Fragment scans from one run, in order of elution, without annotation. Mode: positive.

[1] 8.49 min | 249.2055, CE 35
172.9430 (100); 114.8959 (33); 231.1425 (23); 203.0882 (14); 221.0361 (10); 193.1188 (9); 117.0558 (9); 207.9735 (7)
100.9374 (6); 175.0352 (5)

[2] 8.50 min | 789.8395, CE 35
772.3054 (100); 757.4202 (51); 744.2856 (46); 521.2218 (39); 771.5895 (34); 339.8953 (16)

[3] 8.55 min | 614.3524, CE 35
595.8474 (100); 592.6071 (100); 518.2980 (73); 479.2633 (28); 351.0162 (25); 570.0383 (24); 599.0965 (22); 567.6243 (19)
382.3673 (17); 553.0997 (17)

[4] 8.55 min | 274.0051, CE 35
255.0930 (100); 233.0314 (62); 256.2252 (50); 229.9531 (35); 231.1893 (34); 147.1129 (23); 264.8733 (20); 203.0803 (20)
228.0807 (17); 105.0244 (16)

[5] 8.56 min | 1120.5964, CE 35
870.2268 (100); 777.9705 (98); 989.9801 (63)

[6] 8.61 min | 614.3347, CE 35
584.9213 (100); 591.1153 (77); 585.5793 (73); 596.0756 (63); 555.1512 (58); 587.0109 (49); 460.4717 (34); 580.7106 (32)
594.1411 (31); 552.9293 (29)

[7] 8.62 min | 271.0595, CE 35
203.0544 (100); 253.1519 (100); 152.9862 (99); 229.9915 (46); 147.0487 (42); 229.0586 (40); 243.1953 (37); 225.0899 (34)
211.0714 (31); 162.9328 (16)

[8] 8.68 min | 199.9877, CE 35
158.8541 (100)

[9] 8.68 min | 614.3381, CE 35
572.8115 (100); 595.7057 (48); 553.7195 (45); 339.9489 (35); 596.5198 (35); 578.9058 (31); 550.6771 (24); 540.1472 (24)
604.6792 (21); 557.4677 (19)

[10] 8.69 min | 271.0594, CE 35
152.9495 (100); 253.2102 (65); 203.0501 (46); 229.1272 (43); 211.0497 (42); 243.1508 (41); 225.1763 (26); 146.9651 (21)
230.1118 (19); 145.0758 (17)

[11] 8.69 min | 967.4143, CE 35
921.7626 (100); 823.8513 (53); 698.8648 (27)

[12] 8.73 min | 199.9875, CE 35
158.8443 (100)

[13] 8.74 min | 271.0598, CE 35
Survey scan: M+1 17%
253.1981 (100); 203.0414 (83); 152.9953 (73); 229.9390 (46); 229.0095 (30); 243.1075 (29); 224.8818 (24); 147.0700 (17)
235.1960 (16); 247.1913 (14)

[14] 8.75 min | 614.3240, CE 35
553.4693 (100); 572.7271 (99); 595.5765 (84); 568.2190 (76); 585.7216 (63); 573.7411 (59); 558.6013 (55); 492.1760 (45)
552.3545 (45); 455.4154 (33)

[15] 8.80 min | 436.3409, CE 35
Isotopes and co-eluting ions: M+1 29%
391.0360 (100); 418.0627 (4)

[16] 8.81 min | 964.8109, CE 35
918.5489 (100); 856.8723 (89); 800.0991 (39)

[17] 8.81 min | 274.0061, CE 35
232.9100 (100); 255.3053 (92); 256.1170 (43); 246.0756 (26); 245.2540 (26); 231.0764 (18); 163.0598 (16); 250.8713 (15)
267.7137 (14); 217.1115 (12)

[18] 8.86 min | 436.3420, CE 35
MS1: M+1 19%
391.2256 (100); 417.6952 (4)

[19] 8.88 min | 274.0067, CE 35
232.7495 (100); 255.2971 (52); 256.1160 (31); 246.0703 (30); 202.0389 (23); 238.0000 (21); 209.0906 (19); 231.2618 (19)
214.7886 (17); 253.7740 (16)

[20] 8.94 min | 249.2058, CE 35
173.0039 (100); 231.0436 (37); 114.9342 (30); 203.0847 (20); 117.0663 (16); 175.0358 (11); 220.8467 (11); 193.1375 (7)
101.0247 (6); 190.9723 (5)

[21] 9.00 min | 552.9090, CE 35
448.1205 (100); 535.0848 (100); 539.2006 (94); 507.0741 (60); 544.8135 (41); 522.8082 (32); 524.6891 (15); 543.7128 (12)
526.7263 (12); 309.1414 (10)

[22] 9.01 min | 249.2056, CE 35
173.0938 (100); 203.0262 (31); 231.1003 (23); 115.0249 (21); 117.0463 (14); 221.1652 (11); 192.9950 (5); 208.0059 (5)

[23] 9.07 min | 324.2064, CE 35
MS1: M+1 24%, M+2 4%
268.1874 (100)

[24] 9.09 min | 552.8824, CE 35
511.7692 (100); 506.3074 (68); 534.6954 (60); 544.8619 (52); 402.1055 (49); 456.0287 (32); 450.9875 (31); 455.0389 (28)
472.9714 (16); 515.2341 (13)

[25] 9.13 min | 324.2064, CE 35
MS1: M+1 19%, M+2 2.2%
268.1721 (100)

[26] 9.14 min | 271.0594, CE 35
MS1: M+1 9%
203.1040 (100); 229.0352 (69); 230.0412 (65); 152.9503 (58); 243.1666 (42); 225.0527 (39); 253.0701 (31); 262.2701 (28)
197.1464 (17); 162.9922 (15)

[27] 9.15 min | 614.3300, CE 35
606.0712 (100); 511.3118 (30); 282.9955 (29); 585.4763 (28); 383.4439 (28); 595.1008 (25); 572.5341 (23); 581.5385 (23)
465.4009 (22); 298.0858 (20)

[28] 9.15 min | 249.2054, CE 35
172.9657 (100); 114.9365 (28); 231.1848 (26); 203.0038 (24); 116.8472 (15); 175.0413 (11); 207.8451 (8); 100.9351 (8)
221.1374 (8); 193.0539 (5)

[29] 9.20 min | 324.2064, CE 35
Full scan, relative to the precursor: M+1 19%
268.1620 (100)

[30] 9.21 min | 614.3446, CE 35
589.4932 (100); 600.6986 (57); 585.8592 (49); 583.1420 (42); 606.8115 (41); 590.7917 (38); 569.0382 (24); 397.9374 (21)
385.6730 (19); 601.4067 (19)

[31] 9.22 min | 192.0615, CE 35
150.9840 (100); 164.1063 (34); 176.9327 (27); 173.9720 (26); 179.9574 (19); 156.0092 (18); 148.0623 (12); 168.9879 (11)
136.0360 (11); 146.0708 (11)

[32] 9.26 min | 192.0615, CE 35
150.9987 (100); 171.1595 (42); 164.0022 (35); 173.9628 (35); 176.9277 (19); 179.9524 (15); 150.0257 (11); 168.9953 (8)
146.0691 (6); 147.0291 (6)

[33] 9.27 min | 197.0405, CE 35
150.8773 (100); 179.0096 (25); 155.8859 (22); 184.9313 (13); 105.0716 (9); 175.8246 (8); 140.9802 (7); 139.0037 (7)
135.0368 (6); 152.9989 (6)

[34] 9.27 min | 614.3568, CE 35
567.9063 (100); 553.4505 (40); 586.0706 (37); 568.9577 (35); 596.1130 (26); 585.2311 (25); 597.1013 (25); 605.4734 (19)
591.5115 (17); 386.0972 (17)

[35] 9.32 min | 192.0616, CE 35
156.1009 (100); 150.9769 (73); 163.8978 (60); 170.9435 (50); 174.1145 (30); 177.0795 (12); 133.0559 (10); 118.9995 (9)
145.8884 (9); 179.8810 (7)

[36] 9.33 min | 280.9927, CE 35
239.8399 (100); 257.1909 (9); 236.9537 (7); 263.2974 (6); 265.0720 (5); 235.0459 (5)

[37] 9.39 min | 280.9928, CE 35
240.0069 (100); 263.1717 (23); 264.9962 (19); 235.0692 (16); 253.0418 (13); 237.0399 (11); 268.7057 (8); 259.2637 (7)
257.0780 (7); 224.0124 (7)

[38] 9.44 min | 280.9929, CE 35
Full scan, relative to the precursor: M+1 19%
239.7300 (100); 262.9943 (9); 269.1284 (7); 252.9378 (7); 236.9855 (7); 223.9092 (7); 235.1043 (6); 257.8129 (6)
264.9587 (6)

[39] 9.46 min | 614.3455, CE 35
567.8630 (100); 585.5536 (31); 584.6609 (17); 568.9113 (12)

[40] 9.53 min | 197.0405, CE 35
156.0341 (100); 151.0503 (31); 173.9607 (22); 152.9837 (17); 169.1138 (9); 154.9845 (9); 178.9784 (8); 139.0332 (5)

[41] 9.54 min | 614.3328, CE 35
567.8683 (100); 585.3325 (47); 584.3745 (5)

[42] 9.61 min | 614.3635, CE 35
567.9102 (100); 585.2844 (45); 584.1332 (6)

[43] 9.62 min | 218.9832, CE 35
200.8308 (100)

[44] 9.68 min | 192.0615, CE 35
150.8913 (100); 163.8568 (66); 173.9319 (50); 148.0173 (48); 135.9935 (42); 175.9522 (30); 124.8943 (18); 145.0089 (15)
56.9692 (4)

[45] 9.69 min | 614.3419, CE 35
568.0113 (100); 585.0626 (43); 567.3914 (17); 585.7926 (16); 568.9435 (8); 586.6437 (5); 584.1797 (5)

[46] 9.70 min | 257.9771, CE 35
198.9097 (100); 239.9486 (76); 216.9498 (54); 238.9534 (24); 213.0001 (20); 211.0878 (14); 214.0437 (13); 216.0679 (11)
184.8703 (10); 234.8941 (10)

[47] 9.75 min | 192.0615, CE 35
151.0609 (100); 163.9996 (45); 136.1049 (45); 173.8834 (44); 148.1099 (25); 168.8924 (21); 190.1454 (16); 170.9945 (11)
172.1217 (10); 163.0604 (7)

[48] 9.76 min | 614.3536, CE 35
567.8764 (100); 585.5198 (31); 584.8822 (15); 568.9077 (13); 584.2442 (8)

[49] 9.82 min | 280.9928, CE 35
239.7903 (100); 236.9319 (9); 262.7155 (8); 253.1421 (6); 257.7514 (4)

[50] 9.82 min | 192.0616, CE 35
151.0428 (100); 183.2298 (36); 164.0532 (33); 156.1371 (28); 147.9500 (23); 188.9205 (19); 107.1378 (11); 174.0672 (8)
152.1617 (6)

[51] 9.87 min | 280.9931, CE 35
239.8134 (100); 252.7682 (13); 262.9953 (9); 237.1016 (8); 269.2443 (8); 235.0779 (6)

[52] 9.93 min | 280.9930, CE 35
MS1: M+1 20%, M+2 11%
239.8934 (100); 253.0740 (4)

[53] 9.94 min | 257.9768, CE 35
198.9696 (100); 239.9708 (93); 238.9180 (31); 216.9989 (28); 216.1665 (14); 213.0468 (12); 212.0451 (11); 229.2914 (8)
234.1087 (7); 211.1223 (5)

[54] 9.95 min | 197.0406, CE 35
155.9802 (100); 173.9095 (26); 151.0847 (16); 154.9736 (10); 169.1964 (8); 153.0805 (8); 185.2113 (6); 178.9322 (6)
84.9174 (6)

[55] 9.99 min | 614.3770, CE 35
567.8865 (100); 585.5036 (39); 568.8981 (21); 501.0500 (7); 586.6809 (6); 584.1168 (5); 540.9702 (4)

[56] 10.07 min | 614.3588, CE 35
567.8574 (100); 585.5617 (30); 584.7028 (17); 569.0250 (15); 586.6182 (10); 499.9522 (9); 499.0335 (7); 214.9552 (6)
500.9623 (5); 556.9877 (4)

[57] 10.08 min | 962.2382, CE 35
848.9464 (100); 816.6479 (51); 718.9035 (36); 847.2755 (35); 915.6589 (28); 845.6204 (27); 846.3889 (25); 870.9166 (18)
786.8917 (16); 741.0740 (15)

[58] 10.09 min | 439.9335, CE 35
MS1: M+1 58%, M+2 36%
324.8894 (100); 398.8315 (87); 393.0302 (79); 326.0726 (61); 393.9762 (60); 410.9770 (48); 326.9579 (35); 427.8462 (35)
343.9594 (33); 239.9657 (32)

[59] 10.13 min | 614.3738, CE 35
567.9174 (100); 585.0897 (25); 568.9343 (15); 586.7642 (12); 585.7724 (12); 584.1706 (6); 595.8835 (5)

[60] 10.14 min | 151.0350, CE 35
109.9032 (100); 127.9459 (5)

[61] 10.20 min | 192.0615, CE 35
150.9258 (100); 156.0987 (79); 149.9588 (32); 164.0233 (32); 170.8838 (30); 173.8951 (18); 176.9543 (16); 148.1009 (12)
168.9739 (11); 119.1309 (10)

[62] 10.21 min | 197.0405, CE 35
155.9949 (100); 151.0570 (76); 179.0555 (62); 173.9772 (24); 104.8842 (20); 168.9872 (19); 119.0036 (13); 160.9916 (10)
141.1495 (9); 138.8203 (8)

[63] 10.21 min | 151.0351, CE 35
109.9169 (100); 127.9351 (6)

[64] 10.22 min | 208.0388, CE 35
166.9577 (100); 190.0019 (32); 199.2178 (19); 166.0413 (13); 138.0047 (13); 151.8865 (11); 134.0623 (8); 132.0534 (7)
149.1264 (5); 149.9845 (4)

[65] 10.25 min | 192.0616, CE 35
150.9900 (100); 156.0469 (63); 149.8891 (57); 164.0213 (40); 174.0477 (25); 176.8584 (25); 171.0620 (19); 179.8231 (12)
183.1836 (10); 146.0275 (7)

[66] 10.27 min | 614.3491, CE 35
568.0735 (100); 585.2416 (37); 569.3332 (17); 591.0900 (15); 595.7617 (15); 586.1686 (10); 593.5583 (8); 498.9720 (6)
460.4716 (6); 592.0319 (6)

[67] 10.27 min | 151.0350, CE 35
109.9209 (100); 127.8547 (6)

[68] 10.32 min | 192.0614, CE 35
150.9912 (100); 149.8979 (49); 156.1830 (24); 164.0364 (19); 170.9959 (18); 180.0561 (17); 176.8864 (16); 174.0270 (14)
146.0439 (8); 135.9563 (8)

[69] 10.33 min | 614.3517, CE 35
605.5016 (100); 568.1229 (42); 522.3526 (34); 599.6872 (33); 595.8723 (32); 609.4896 (30); 585.9568 (19); 591.1893 (18)
544.8504 (17); 569.0057 (11)

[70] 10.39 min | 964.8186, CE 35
959.7394 (100); 946.1566 (77); 918.7892 (71); 941.9755 (64); 952.9621 (44); 711.9604 (32); 948.3091 (28); 951.4694 (23)
850.4462 (15)

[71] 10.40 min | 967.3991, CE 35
938.7923 (100); 903.1328 (55); 948.9018 (46); 685.7714 (32); 944.7125 (23)

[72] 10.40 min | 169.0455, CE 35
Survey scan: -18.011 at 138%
127.8888 (100); 150.9973 (5)

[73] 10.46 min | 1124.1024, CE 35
1108.6288 (100); 992.1530 (85); 859.9550 (69); 891.3650 (57); 991.1281 (56); 893.2961 (12)

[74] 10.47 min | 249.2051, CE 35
172.9589 (100); 231.0914 (40); 203.0320 (36); 114.9714 (24); 117.0172 (18); 208.1105 (13); 175.1160 (9); 221.0381 (7)
193.0896 (7); 240.1925 (6)

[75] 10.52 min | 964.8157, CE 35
951.3823 (100); 729.7241 (53); 941.7869 (52); 922.3631 (46); 880.9506 (33)

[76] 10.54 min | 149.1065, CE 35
131.0054 (100)

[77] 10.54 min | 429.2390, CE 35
411.3164 (100); 406.0019 (33); 383.3830 (30); 387.6533 (29); 393.4531 (22); 318.9860 (20); 389.2701 (19); 299.2460 (19)
341.2808 (16); 419.8418 (15)

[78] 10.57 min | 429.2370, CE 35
411.2187 (100); 341.1940 (43); 276.9359 (29); 305.0854 (28); 383.2992 (27); 185.0463 (19); 319.1144 (18); 295.0427 (16)
420.3107 (16); 345.0727 (15)

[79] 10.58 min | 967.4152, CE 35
907.3525 (100); 559.2912 (87); 880.4011 (71); 923.0704 (71); 632.4079 (69); 948.8876 (61); 798.7131 (52); 921.1022 (42)
813.8576 (41); 684.8088 (40)

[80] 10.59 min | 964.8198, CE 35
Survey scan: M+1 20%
880.3775 (100); 922.1235 (29); 946.8784 (28); 644.7678 (21); 710.2896 (18); 731.0084 (17); 542.1625 (17); 794.4512 (9)
843.9552 (9); 812.5818 (7)

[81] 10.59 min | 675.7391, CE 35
590.8798 (100); 592.0382 (47); 506.8486 (40); 630.1024 (13); 544.3839 (13); 523.0790 (9); 408.9060 (8); 589.6408 (8)
555.8638 (8); 606.4035 (8)

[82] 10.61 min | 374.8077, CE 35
290.7516 (100)

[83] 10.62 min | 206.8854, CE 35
122.8601 (100)

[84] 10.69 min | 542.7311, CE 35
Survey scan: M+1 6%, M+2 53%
458.5616 (100); 290.8261 (14); 374.6609 (6)

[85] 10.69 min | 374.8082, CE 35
290.7448 (100)

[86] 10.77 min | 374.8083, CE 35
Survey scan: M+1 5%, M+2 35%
290.7690 (100)

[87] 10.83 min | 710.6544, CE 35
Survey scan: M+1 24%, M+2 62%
542.6501 (100); 626.3622 (37); 558.6255 (10); 618.6367 (5)

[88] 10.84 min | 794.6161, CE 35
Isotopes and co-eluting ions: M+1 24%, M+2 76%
710.3276 (100); 542.6776 (77); 458.4356 (42); 708.4038 (30); 626.4810 (19); 727.0305 (9)

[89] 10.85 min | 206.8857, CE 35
122.8540 (100)

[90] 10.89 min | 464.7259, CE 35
380.7134 (100)

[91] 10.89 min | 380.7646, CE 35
296.7634 (100)

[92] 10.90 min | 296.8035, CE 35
212.8009 (100)

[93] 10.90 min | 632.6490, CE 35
548.5284 (100); 380.7191 (9)

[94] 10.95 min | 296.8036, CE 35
212.8502 (100)

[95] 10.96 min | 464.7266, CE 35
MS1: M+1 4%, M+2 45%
380.7481 (100)

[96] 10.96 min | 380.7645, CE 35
296.7579 (100)

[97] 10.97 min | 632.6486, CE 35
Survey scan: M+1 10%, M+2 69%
548.5218 (100); 464.6605 (34); 380.7455 (9)

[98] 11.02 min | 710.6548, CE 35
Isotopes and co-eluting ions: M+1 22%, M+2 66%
626.8417 (100); 542.7276 (81); 625.8741 (16); 458.6863 (13); 530.9783 (6)

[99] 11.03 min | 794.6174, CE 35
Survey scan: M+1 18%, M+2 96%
542.4702 (100); 710.4427 (89); 626.5454 (17); 453.1476 (14); 614.8602 (9); 656.2150 (9); 605.3452 (7); 708.6428 (6)
681.0123 (5); 543.1146 (5)

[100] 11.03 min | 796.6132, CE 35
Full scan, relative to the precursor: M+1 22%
712.6443 (100); 544.8121 (50); 628.5543 (43); 542.2960 (24); 544.1794 (17); 711.8332 (16); 460.7144 (10); 626.2732 (9)
662.9966 (7); 672.3372 (5)

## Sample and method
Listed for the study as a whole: Petroselinum crispum, blank sample
MS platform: LTQ-FT (Thermo Fisher Scientific)
This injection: organism: Petroselinum crispum; tissue: shoot; cultivar: Paramount
Study: LC-MS analysis of parsley
Accession: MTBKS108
